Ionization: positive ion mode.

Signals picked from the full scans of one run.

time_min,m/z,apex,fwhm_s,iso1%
15.09,580.208,2.5e1,5,-
15.09,100.960,2.5e1,5,-
15.09,338.347,1.9e1,7,-
15.09,497.502,1.5e1,5,-
15.09,102.130,1.4e1,8,-
15.09,100.013,6.8e1,42,-
15.09,314.280,4.9e1,16,-
15.09,538.541,4.6e1,7,-
15.09,482.473,3.0e1,11,-
15.09,590.572,2.9e1,6,-
15.09,114.017,2.8e1,11,-
15.09,662.670,2.6e1,6,62
15.09,577.561,1.9e1,4,-
15.09,582.246,1.9e1,7,-
15.09,521.497,1.8e1,3,-
15.09,452.426,1.5e1,7,-
15.10,186.986,4.8e1,5,-
15.10,101.011,3.5e1,8,-
15.10,636.636,3.0e1,8,-
15.10,582.601,2.8e1,9,-
15.10,506.471,2.8e1,4,-
15.10,685.133,1.8e1,4,-
15.10,561.514,1.7e1,3,-
15.10,647.641,1.5e1,8,-
15.11,165.992,5.3e1,12,-
15.11,291.268,3.7e1,6,-
15.11,449.268,3.2e1,8,-
15.11,114.014,2.5e1,3,-
15.11,478.439,2.3e1,3,-
15.11,470.468,1.9e1,6,-
15.11,136.024,1.4e1,8,-
15.12,182.967,7.0e1,7,18
15.12,967.554,1.6e1,3,-
15.13,245.885,5.2e1,5,-
15.13,604.593,3.3e1,6,-
15.13,521.492,2.0e1,12,-
15.13,989.528,1.5e1,8,-
15.14,620.620,4.3e1,6,-
15.14,639.138,3.2e1,5,-
15.14,256.918,2.7e1,3,-
15.14,634.639,2.7e1,4,-
15.14,580.226,2.3e1,4,-
15.14,241.895,2.1e1,5,-
15.14,525.517,1.9e1,6,-
15.15,453.792,3.7e1,9,-
15.15,596.605,3.3e1,4,-
15.15,523.514,2.3e1,4,-
15.15,536.186,1.7e1,5,-
15.15,536.527,5.0e1,14,-
15.15,512.517,3.6e1,3,-
15.16,186.982,5.0e1,28,-
15.16,578.579,4.8e1,7,-
15.16,604.585,3.7e1,4,-
15.16,114.018,3.1e1,20,-
15.16,100.963,2.4e1,12,-
15.16,103.961,1.8e1,12,-
15.16,113.522,1.5e1,7,-
15.17,145.958,5.0e1,11,-
15.17,284.917,4.5e1,4,-
15.17,156.992,2.4e1,7,-
15.17,518.491,2.0e1,6,-
15.17,124.966,1.6e1,7,-
15.18,592.582,3.7e1,8,-
15.18,658.644,2.5e1,3,44
15.18,654.606,1.6e1,4,-
15.18,559.519,1.4e1,6,-
15.19,144.985,5.0e1,16,-
15.19,568.594,3.0e1,7,-
15.19,484.489,2.8e1,7,-
15.19,616.595,2.7e1,4,-
15.19,578.200,2.4e1,9,-
15.19,583.587,1.8e1,7,-
15.19,556.477,1.8e1,4,-
15.19,521.242,1.5e1,4,-
15.19,643.138,1.4e1,7,-
15.20,115.968,6.2e1,18,-
15.20,223.992,4.6e1,7,-
15.20,592.594,3.6e1,3,-
15.20,562.532,4.5e1,6,-
15.20,565.558,1.9e1,3,-
15.21,117.961,3.4e1,6,-
15.21,610.639,2.9e1,5,-
15.21,580.214,2.5e1,2,-
15.21,652.675,2.0e1,7,-
15.21,494.813,1.8e1,3,-
15.21,509.488,1.8e1,8,-
15.22,506.267,2.9e1,12,-
15.22,601.553,2.1e1,6,-
15.22,647.640,1.9e1,5,-
15.22,113.968,1.5e1,4,-
15.23,138.978,3.7e1,10,-
15.23,688.675,2.8e1,4,-
15.23,674.664,2.0e1,6,-
15.23,380.340,1.6e1,7,-
15.23,470.484,1.5e1,3,-
15.23,408.376,1.4e1,8,-
15.23,530.475,1.4e1,3,-
15.24,467.291,5.9e1,14,-
15.24,522.504,4.5e1,11,-
15.24,302.977,3.0e1,4,-
15.24,591.273,2.9e1,6,-
15.24,313.911,1.9e1,4,-
15.24,680.711,1.6e1,7,-
15.24,675.668,1.5e1,5,-
15.25,186.982,5.4e1,5,-
15.25,564.547,4.9e1,4,-
15.25,594.600,4.4e1,16,-
15.25,616.586,3.2e1,4,-
15.25,110.022,2.5e1,2,-
15.25,641.141,2.5e1,9,-
15.25,621.618,2.3e1,9,-
15.25,586.539,2.3e1,8,-
15.25,580.230,1.8e1,5,-
15.25,530.351,1.7e1,4,-
15.25,631.591,1.5e1,4,-
15.26,538.532,5.3e1,6,-
15.26,536.520,4.9e1,6,-
15.26,510.492,4.5e1,4,-
15.26,554.562,4.4e1,4,-
15.26,101.011,3.9e1,13,-
15.26,572.516,2.5e1,4,-
15.26,518.484,2.2e1,5,-
15.26,507.484,1.7e1,5,-
15.26,609.622,2.5e1,6,-
15.26,666.686,1.9e1,3,-
15.26,541.548,1.8e1,5,-
15.26,715.221,1.7e1,4,-
15.26,538.197,1.5e1,5,-
15.27,182.966,6.5e1,20,-
15.27,494.477,3.2e1,18,-
15.27,256.926,2.6e1,5,-
15.27,657.635,1.8e1,3,-
15.28,115.970,6.1e1,4,-
15.28,496.492,3.6e1,6,-
15.28,582.593,3.2e1,6,-
15.28,561.526,2.5e1,10,-
15.28,579.572,2.4e1,5,-
15.28,308.303,2.0e1,4,-
15.29,538.545,6.0e1,5,-
15.29,145.962,5.7e1,6,-
15.29,662.662,3.7e1,9,-
15.29,648.653,3.7e1,10,-
15.29,658.642,3.1e1,5,-
15.29,125.970,1.7e1,9,-
15.30,564.557,5.5e1,4,59
15.30,540.553,4.5e1,4,-
15.30,508.499,3.8e1,4,-
15.30,704.720,2.0e1,7,-
15.30,156.997,1.7e1,5,-
15.31,560.524,4.3e1,10,-
15.31,142.994,3.7e1,6,-
15.31,593.590,2.9e1,5,-
15.31,658.619,2.5e1,8,-
15.31,629.584,1.8e1,2,-
15.31,686.654,1.8e1,5,-
15.31,136.020,1.4e1,5,-
15.31,101.509,4.8e1,31,-
15.31,605.586,2.8e1,2,-
15.31,567.574,2.7e1,6,-
15.31,110.019,2.4e1,17,-
15.31,103.959,2.1e1,8,-
15.31,652.666,2.1e1,6,-
15.31,633.622,1.9e1,5,-
15.32,548.520,5.5e1,8,52
15.32,534.506,4.3e1,14,-
15.32,449.272,3.9e1,6,-
15.32,498.510,3.0e1,10,-
15.32,468.471,1.8e1,4,-
15.32,700.678,1.8e1,6,-
15.33,145.956,4.0e1,5,-
15.33,636.651,3.6e1,3,-
15.33,582.220,3.5e1,4,52
15.33,595.605,3.2e1,7,-
15.33,559.139,3.2e1,4,-
15.33,646.630,3.2e1,9,-
15.33,638.671,2.8e1,6,-
15.33,677.687,1.7e1,4,-
15.33,715.213,1.6e1,4,-
15.33,530.471,1.6e1,4,-
15.33,544.201,1.4e1,4,-
15.33,490.450,1.4e1,5,-
15.34,540.542,4.6e1,4,-
15.34,624.653,3.7e1,9,-
15.34,574.528,3.2e1,4,-
15.34,311.269,3.0e1,3,-
15.34,481.326,2.1e1,6,-
15.35,144.986,5.7e1,8,-
15.35,510.508,4.9e1,9,-
15.35,562.537,4.9e1,7,-
15.35,624.640,3.7e1,4,-
15.36,602.565,3.7e1,8,-
15.36,630.594,2.9e1,6,-
15.36,600.557,2.9e1,7,53
15.36,572.525,2.5e1,5,-
15.36,629.596,2.1e1,3,-
15.37,465.271,6.0e1,7,-
15.37,594.606,4.3e1,4,-
15.37,496.490,3.5e1,3,-
15.37,616.591,2.9e1,3,-
15.37,575.540,1.9e1,4,-
15.37,569.587,1.9e1,3,-
15.37,101.967,1.5e1,5,-
15.37,607.599,3.2e1,3,-
15.37,581.583,2.7e1,5,-
15.37,124.967,1.6e1,7,-
15.38,563.543,3.2e1,11,-
15.38,480.448,2.1e1,6,-
15.38,573.510,2.1e1,5,-
15.38,704.698,1.7e1,4,-
15.39,646.640,3.6e1,4,-
15.39,674.660,3.0e1,4,-
15.39,580.209,2.3e1,5,-
15.39,682.170,1.8e1,7,-
15.40,576.559,4.7e1,3,-
15.40,245.883,4.7e1,9,-
15.40,646.626,4.2e1,3,-
15.40,560.528,4.2e1,7,-
15.40,596.625,3.8e1,7,-
15.40,449.266,2.6e1,7,-
15.40,117.964,2.5e1,3,-
15.40,547.509,2.3e1,5,-
15.40,313.911,2.1e1,10,-
15.40,518.475,2.0e1,4,-
15.40,504.473,1.6e1,7,-
15.41,562.546,6.1e1,7,-
15.41,554.576,5.3e1,11,-
15.41,570.495,2.1e1,7,-
15.41,587.532,1.6e1,3,-
15.42,566.566,6.0e1,6,-
15.42,588.556,4.5e1,11,-
15.42,610.628,4.1e1,10,-
15.42,284.914,3.8e1,16,-
15.42,146.986,2.8e1,11,-
15.42,665.668,2.1e1,6,-
15.42,167.993,1.4e1,3,-
15.42,537.532,3.1e1,7,-
15.42,523.505,3.0e1,9,-
15.42,567.581,3.0e1,4,-
15.42,658.623,2.7e1,4,-
15.42,571.493,1.7e1,6,-
15.43,144.983,5.5e1,5,-
15.43,115.968,5.4e1,20,-
15.43,579.575,4.0e1,7,-
15.43,597.629,1.8e1,6,-
15.44,524.526,5.7e1,14,-
15.44,590.576,5.7e1,9,-
15.44,508.276,5.3e1,5,-
15.44,662.659,4.2e1,4,-
15.44,644.617,3.3e1,9,-
15.44,591.571,2.8e1,5,-
15.44,482.468,2.5e1,5,-
15.44,605.597,2.3e1,7,-
15.44,527.539,2.0e1,8,-
15.44,639.679,1.9e1,3,-
15.45,536.522,6.2e1,24,-
15.45,186.985,5.2e1,5,-
15.45,508.488,3.6e1,2,-
15.45,468.437,3.2e1,3,-
15.45,535.509,2.7e1,3,-
15.45,690.703,2.1e1,4,-
15.45,680.716,1.8e1,5,-
15.45,103.961,1.8e1,10,-
15.46,594.602,5.8e1,4,-
15.46,467.292,4.1e1,7,-
15.46,644.602,3.3e1,4,-
15.46,565.550,3.3e1,4,-
15.46,518.464,2.5e1,4,-
15.46,631.594,1.8e1,5,-
15.47,534.508,4.6e1,12,-
15.47,223.991,4.2e1,17,-
15.47,138.981,3.1e1,4,-
15.47,547.510,2.5e1,4,-
15.47,302.989,1.9e1,4,-
15.47,698.675,1.7e1,9,-
15.48,566.574,6.6e1,14,-
15.48,142.990,3.8e1,10,-
15.48,666.695,2.8e1,4,-
15.48,532.488,2.7e1,3,-
15.48,541.559,2.5e1,7,-
15.48,468.454,2.1e1,5,-
15.48,671.646,1.4e1,5,-
15.48,540.546,5.5e1,4,-
15.48,581.595,2.8e1,3,-
15.48,587.529,2.3e1,4,-
15.49,510.513,4.6e1,3,-
15.49,664.679,3.5e1,3,-
15.49,658.634,3.4e1,4,-
15.49,558.508,2.8e1,6,-
15.49,525.527,2.6e1,7,-
15.49,637.647,2.2e1,4,-
15.49,228.195,1.5e1,4,-
15.50,593.591,3.7e1,5,-
15.50,165.993,3.7e1,3,-
15.50,621.627,3.1e1,4,-
15.50,101.011,3.0e1,15,-
15.50,584.601,2.5e1,4,-
15.50,656.619,2.3e1,4,-
15.50,167.988,1.8e1,9,-
15.50,703.700,1.6e1,6,-
15.50,452.418,1.5e1,4,-
15.51,604.581,6.3e1,10,-
15.51,512.521,4.2e1,3,-
15.51,546.511,3.5e1,6,-
15.51,146.983,3.3e1,15,-
15.51,142.994,3.0e1,8,-
15.51,523.501,2.7e1,4,-
15.51,670.635,2.3e1,3,-
15.51,519.481,1.9e1,8,-
15.52,334.315,6.7e1,5,-
15.52,634.632,5.8e1,16,-
15.52,563.540,3.3e1,11,-
15.52,617.581,3.1e1,4,-
15.52,117.961,2.0e1,8,-
15.52,504.449,1.7e1,4,-
15.52,545.484,1.5e1,4,-
15.53,564.553,6.8e1,7,-
15.53,560.526,4.0e1,10,-
15.53,551.540,3.7e1,19,-
15.53,614.560,3.3e1,3,-
15.53,520.498,3.2e1,7,-
15.53,677.678,2.7e1,4,-
15.53,495.484,2.2e1,5,-
15.53,732.736,1.7e1,6,-
15.53,526.535,4.9e1,13,-
15.53,676.673,3.2e1,6,-
15.53,518.470,2.8e1,5,-
15.54,140.996,7.4e1,24,-
15.54,582.594,6.2e1,8,-
15.54,548.518,5.8e1,4,-
15.54,554.578,5.5e1,8,-
15.54,145.959,4.4e1,19,-
15.54,686.663,3.2e1,6,-
15.54,603.558,3.0e1,3,-
15.54,580.224,2.7e1,5,-
15.54,700.680,2.2e1,5,-
15.54,653.683,1.9e1,6,-
15.55,564.559,7.1e1,10,-
15.55,624.647,4.9e1,11,-
15.55,690.694,2.9e1,6,-
15.55,527.549,2.1e1,7,-
15.55,136.025,1.5e1,9,-
15.56,550.536,7.0e1,19,-
15.56,574.540,4.4e1,17,-
15.56,662.671,4.1e1,4,-
15.56,664.668,3.9e1,4,-
15.56,182.195,2.9e1,11,-
15.56,528.556,2.8e1,7,-
15.56,453.790,2.5e1,4,-
15.57,510.508,5.0e1,4,-
15.57,579.567,4.5e1,7,-
15.57,186.982,3.9e1,9,-
15.57,586.537,3.4e1,10,-
15.57,498.509,3.2e1,6,-
15.57,533.479,2.6e1,4,-
15.57,715.208,2.2e1,10,-
15.57,639.678,2.1e1,6,-
15.57,509.281,1.8e1,5,-
15.58,622.629,6.4e1,7,-
15.58,618.599,5.0e1,8,-
15.58,588.552,4.7e1,4,-
15.58,508.489,4.1e1,8,-
15.58,652.670,4.1e1,4,-
15.58,482.465,3.8e1,9,-
15.58,605.581,3.2e1,11,-
15.58,637.659,2.3e1,5,-
15.58,541.556,2.1e1,4,-
15.58,547.519,1.9e1,7,-
15.59,620.622,5.2e1,4,64
15.59,648.644,4.8e1,10,-
15.59,532.500,4.0e1,7,-
15.59,467.288,3.8e1,8,-
15.59,688.669,3.1e1,8,-
15.59,542.556,2.4e1,4,-
15.59,706.728,2.1e1,4,-
15.59,102.130,1.7e1,6,-
15.59,618.610,5.0e1,9,-
15.59,101.509,4.1e1,18,-
15.59,474.325,3.3e1,3,-
15.59,642.608,3.0e1,5,-
15.59,138.982,2.6e1,12,-
15.59,497.492,2.1e1,5,-
15.60,485.299,4.3e1,5,-
15.60,758.598,2.8e1,2,-
15.60,514.533,2.3e1,4,-
15.60,401.293,2.1e1,5,-
15.61,540.551,5.1e1,8,-
15.61,522.505,5.0e1,3,-
15.61,546.503,3.9e1,15,-
15.61,429.404,3.6e1,3,-
15.61,465.268,2.4e1,7,-
15.61,424.366,2.0e1,5,-
15.61,702.701,2.0e1,9,-
15.61,759.581,1.6e1,4,-
15.61,494.822,1.4e1,4,-
15.62,636.644,4.8e1,12,-
15.62,565.563,4.4e1,13,-
15.62,662.659,4.2e1,4,-
15.62,520.487,3.3e1,9,-
15.62,430.422,1.5e1,4,-
15.63,508.285,6.3e1,6,-
